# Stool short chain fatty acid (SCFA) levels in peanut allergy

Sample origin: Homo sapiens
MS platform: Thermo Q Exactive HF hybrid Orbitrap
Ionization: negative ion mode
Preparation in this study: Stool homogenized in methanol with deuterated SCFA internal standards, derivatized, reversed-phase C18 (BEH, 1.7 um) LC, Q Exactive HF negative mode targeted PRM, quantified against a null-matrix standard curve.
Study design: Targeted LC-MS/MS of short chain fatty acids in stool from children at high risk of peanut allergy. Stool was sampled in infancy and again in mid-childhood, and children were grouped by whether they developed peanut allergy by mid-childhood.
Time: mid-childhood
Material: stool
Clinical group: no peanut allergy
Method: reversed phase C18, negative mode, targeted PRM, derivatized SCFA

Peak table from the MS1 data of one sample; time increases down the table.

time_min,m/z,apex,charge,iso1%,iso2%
7.46,280.938,5.8e3,-,-,-
7.46,217.107,5.8e3,-,-,-
7.46,274.960,7.2e3,-,-,-
7.46,187.013,6.6e3,-,-,-
7.47,215.009,2.4e4,-,-,-
7.47,174.996,1.7e4,-,-,-
7.47,162.019,8.7e3,-,-,-
7.47,426.848,6.6e3,-,-,-
7.47,265.927,6.4e3,-,-,-
7.47,160.892,6.2e3,-,-,-
7.47,238.889,6.1e3,-,-,-
7.47,244.960,5.8e3,-,-,-
7.47,259.118,2.2e4,-,-,-
7.47,438.874,1.1e4,-,-,-
7.47,313.108,9.0e3,-,-,-
7.47,209.918,8.3e3,-,-,-
7.47,180.912,5.9e3,-,-,-
7.47,199.002,5.8e3,-,-,-
7.48,365.160,1.3e4,-,-,-
7.48,160.914,1.2e4,-,-,-
7.49,444.891,6.3e3,-,-,-
7.50,312.935,8.3e3,-,-,-
7.50,175.060,7.7e3,-,-,-
7.50,373.905,7.7e3,-,-,-
7.50,179.034,6.8e3,-,-,-
7.51,171.940,6.4e3,-,-,-
7.51,152.924,6.4e3,-,-,-
7.51,309.153,6.1e3,-,-,-
7.51,319.166,8.9e3,-,-,-
7.51,247.890,7.2e3,-,-,-
7.51,343.893,6.0e3,-,-,-
7.51,393.894,5.9e3,-,-,-
7.51,320.903,1.0e4,-,-,-
7.52,422.230,2.2e4,-,-,-
7.52,485.225,8.4e3,-,-,-
7.52,249.918,7.0e3,-,-,-
7.52,286.083,2.0e4,-,-,-
7.52,160.914,1.2e4,-,-,-
7.52,244.939,7.0e3,-,-,-
7.52,198.922,6.7e3,-,-,-
7.52,295.882,6.0e3,-,-,-
7.53,283.101,1.6e4,-,-,-
7.53,437.848,7.8e3,-,-,-
7.53,318.952,6.6e3,-,-,-
7.53,320.871,5.9e3,-,-,-
7.53,324.942,6.6e3,-,-,-
7.54,233.918,5.7e3,-,-,-
7.55,209.833,2.2e4,-,-,-
7.55,389.179,1.2e4,-,-,-
7.55,355.122,8.9e3,-,-,-
7.55,219.949,8.4e3,-,-,-
7.55,403.878,7.6e3,-,-,-
7.55,259.909,6.7e3,-,-,-
7.55,153.867,5.8e3,-,-,-
7.55,309.870,9.5e3,-,-,-
7.55,350.923,7.1e3,-,-,-
7.55,369.861,6.0e3,-,-,-
7.56,352.912,7.4e3,-,-,-
7.56,356.941,6.8e3,-,-,-
7.56,459.884,6.1e3,-,-,-
7.56,210.983,6.1e3,-,-,-
7.56,283.118,6.2e3,-,-,-
7.57,208.036,1.1e4,-,-,-
7.57,162.019,8.2e3,-,-,-
7.57,244.960,6.1e3,-,-,-
7.58,233.946,8.1e3,-,-,-
7.58,427.183,6.3e3,-,-,-
7.58,161.044,6.1e3,-,-,-
7.58,182.896,7.3e3,-,-,-
7.58,385.133,6.6e3,-,-,-
7.58,378.167,6.5e3,-,-,-
7.59,263.889,7.7e3,-,-,-
7.59,190.888,6.3e3,-,-,-
7.59,282.949,6.0e3,-,-,-
7.60,328.130,7.9e3,-,-,-
7.60,177.905,7.1e3,-,-,-
7.60,386.862,6.3e3,-,-,-
7.60,393.893,6.2e3,-,-,-
7.60,312.935,7.7e3,-,-,-
7.61,411.854,7.8e3,-,-,-
7.61,225.915,7.3e3,-,-,-
7.61,324.942,6.9e3,-,-,-
7.61,197.081,6.4e3,-,-,-
7.61,240.924,6.3e3,-,-,-
7.62,174.915,1.3e4,-,-,-
7.62,192.066,8.2e3,-,-,-
7.62,240.044,7.0e3,-,-,-
7.62,186.113,6.2e3,-,-,-
7.63,197.807,5.9e3,-,-,-
7.64,160.914,1.3e4,-,-,-
7.65,424.911,7.3e3,-,-,-
7.65,345.864,6.0e3,-,-,-
7.65,233.918,5.8e3,-,-,-
7.65,207.975,5.7e3,-,-,-
7.65,395.114,5.9e3,-,-,-
7.66,228.994,1.3e4,-,-,-
7.66,420.841,1.1e4,-,-,-
7.66,352.912,6.5e3,-,-,-
7.66,199.002,6.1e3,-,-,-
7.66,180.912,6.1e3,-,-,-
7.66,264.928,6.3e3,-,-,-
7.67,242.874,7.6e3,-,-,-
7.67,215.067,6.6e3,-,-,-
7.67,287.905,6.2e3,-,-,-
7.68,210.983,7.3e3,-,-,-
7.68,295.881,6.4e3,-,-,-
7.69,189.112,7.6e3,-,-,-
7.69,159.981,7.1e3,-,-,-
7.69,289.093,1.6e4,-,-,-
7.70,237.897,7.9e3,-,-,-
7.70,168.948,7.5e3,-,-,-
7.70,209.918,7.5e3,-,-,-
7.71,227.053,5.9e3,-,-,-
7.71,166.013,6.5e3,-,-,-
7.71,244.939,6.5e3,-,-,-
7.71,411.109,6.0e3,-,-,-
7.71,234.158,5.9e3,-,-,-
7.72,311.150,1.2e4,-,-,-
7.72,222.051,9.3e3,-,-,-
7.72,173.045,7.6e3,-,-,-
7.72,279.954,6.1e3,-,-,-
7.72,207.918,6.0e3,-,-,-
7.72,241.038,1.0e4,-,-,-
7.72,312.885,8.7e3,-,-,-
7.72,198.078,6.3e3,-,-,-
7.72,287.044,1.5e4,-,-,-
7.72,430.928,7.3e3,-,-,-
7.72,160.892,6.0e3,-,-,-
7.73,393.893,6.0e3,-,-,-
7.73,266.078,2.1e4,-,-,-
7.73,250.887,1.4e4,-,-,-
7.73,223.028,8.2e3,-,-,-
7.73,196.921,7.0e3,-,-,-
7.73,274.960,6.9e3,-,-,-
7.73,389.146,6.9e3,-,-,-
7.75,403.125,8.5e3,-,-,-
7.75,314.874,1.0e4,-,-,-
7.75,319.889,7.4e3,-,-,-
7.75,433.836,6.5e3,-,-,-
7.76,363.869,9.5e3,-,-,-
7.76,283.068,9.0e3,-,-,-
7.76,219.845,5.9e3,-,-,-
7.76,273.134,8.8e3,-,-,-
7.76,364.141,8.2e3,-,-,-
7.76,156.065,7.7e3,-,-,-
7.76,398.886,6.7e3,-,-,-
7.76,386.862,6.2e3,-,-,-
7.76,284.886,6.0e3,-,-,-
7.77,193.050,8.8e3,-,-,-
7.77,239.935,7.4e3,-,-,-
7.77,237.956,6.8e3,-,-,-
7.77,160.914,1.1e4,-,-,-
7.77,183.914,6.8e3,-,-,-
7.78,242.874,1.0e4,-,-,-
7.78,241.108,7.3e3,-,-,-
7.78,433.128,6.1e3,-,-,-
7.78,203.056,5.9e3,-,-,-
7.78,313.165,5.9e3,-,-,-
7.78,176.883,8.4e3,-,-,-
7.78,209.012,6.2e3,-,-,-
7.78,255.124,6.1e3,-,-,-
7.78,217.107,6.0e3,-,-,-
7.79,257.139,1.8e4,-,-,-
7.79,160.914,1.1e4,-,-,-
7.79,235.990,8.1e3,-,-,-
7.79,180.930,6.4e3,-,-,-
7.79,385.133,6.0e3,-,-,-
7.79,169.833,8.4e3,-,-,-
7.79,225.915,6.6e3,-,-,-
7.79,187.941,6.4e3,-,-,-
7.79,424.911,6.1e3,-,-,-
7.79,174.915,6.1e3,-,-,-
7.79,189.076,5.7e3,-,-,-
7.79,366.930,5.7e3,-,-,-
7.80,373.905,6.9e3,-,-,-
7.80,387.876,6.5e3,-,-,-
7.80,153.867,6.5e3,-,-,-
7.80,154.945,7.8e3,-,-,-
7.81,297.080,2.0e4,-,-,-
7.81,166.013,5.9e3,-,-,-
7.81,322.893,6.9e3,-,-,-
7.81,324.942,6.1e3,-,-,-
7.81,327.163,5.8e3,-,-,-
7.82,160.914,1.2e4,-,-,-
7.82,216.928,6.1e3,-,-,-
7.82,182.988,1.4e4,-,-,-
7.82,197.922,7.1e3,-,-,-
7.82,356.941,6.1e3,-,-,-
7.83,433.128,6.4e3,-,-,-
7.83,315.863,5.7e3,-,-,-
7.84,154.989,8.1e3,-,-,-
7.85,315.877,6.0e3,-,-,-
7.86,330.899,1.5e4,-,-,-
7.86,259.013,6.3e3,-,-,-
7.86,395.114,1.0e4,-,-,-
7.86,285.134,5.8e3,-,-,-
7.87,183.914,7.0e3,-,-,-
7.87,247.890,6.4e3,-,-,-
7.87,343.089,2.3e4,-,-,-
7.87,174.914,1.7e4,-,-,-
